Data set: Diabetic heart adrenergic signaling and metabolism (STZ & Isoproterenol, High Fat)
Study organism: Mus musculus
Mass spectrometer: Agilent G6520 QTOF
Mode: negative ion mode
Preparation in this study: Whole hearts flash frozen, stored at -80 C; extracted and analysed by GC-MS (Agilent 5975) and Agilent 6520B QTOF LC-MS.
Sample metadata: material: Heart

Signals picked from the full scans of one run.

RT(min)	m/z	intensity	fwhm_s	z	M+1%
10.83	402.137	7.2e2	7	-	-
10.85	316.065	9.5e2	33	-	-
10.85	1122.018	7.6e2	166	-	-
10.85	341.031	6.9e2	19	-	-
10.86	180.929	9.8e2	39	-	-
10.86	238.887	8.5e2	28	-	-
10.86	250.039	6.8e2	19	-	-
10.88	421.223	9.0e2	8	-	-
10.88	250.982	8.1e2	19	-	-
10.93	433.295	1.1e3	52	-	-
10.93	116.930	9.3e2	10	-	-
10.93	432.266	8.1e2	9	-	-
10.93	389.132	7.6e2	15	-	-
10.93	152.940	7.1e2	29	-	-
10.96	289.071	1.1e3	25	-	-
10.96	447.266	7.3e2	16	-	-
10.96	156.953	7.2e2	54	-	-
10.96	421.228	7.2e2	9	-	-
11.00	256.855	7.8e2	8	-	-
11.01	263.008	8.2e2	26	-	-
11.03	232.999	1.1e3	13	-	-
11.05	433.290	1.1e3	15	-	-
11.05	461.273	1.0e3	29	-	-
11.05	501.265	9.2e2	54	-	-
11.05	219.848	6.8e2	46	-	-
11.06	515.283	9.5e2	9	-	-
11.06	128.036	8.1e2	12	-	-
11.08	388.135	1.4e3	33	-	-
11.08	444.137	1.0e3	64	-	-
11.10	192.070	8.9e2	91	-	-
11.10	246.897	8.8e2	20	-	-
11.11	472.241	8.3e2	5	-	-
11.11	193.055	7.0e2	28	-	-
11.13	331.104	1.1e3	43	-	-
11.15	234.923	1.0e3	22	-	-
11.15	134.973	9.6e2	22	-	-
11.15	177.038	8.1e2	16	-	-
11.15	471.259	7.2e2	19	-	-
11.16	673.368	7.7e2	28	-	-
11.16	259.983	6.8e2	40	-	-
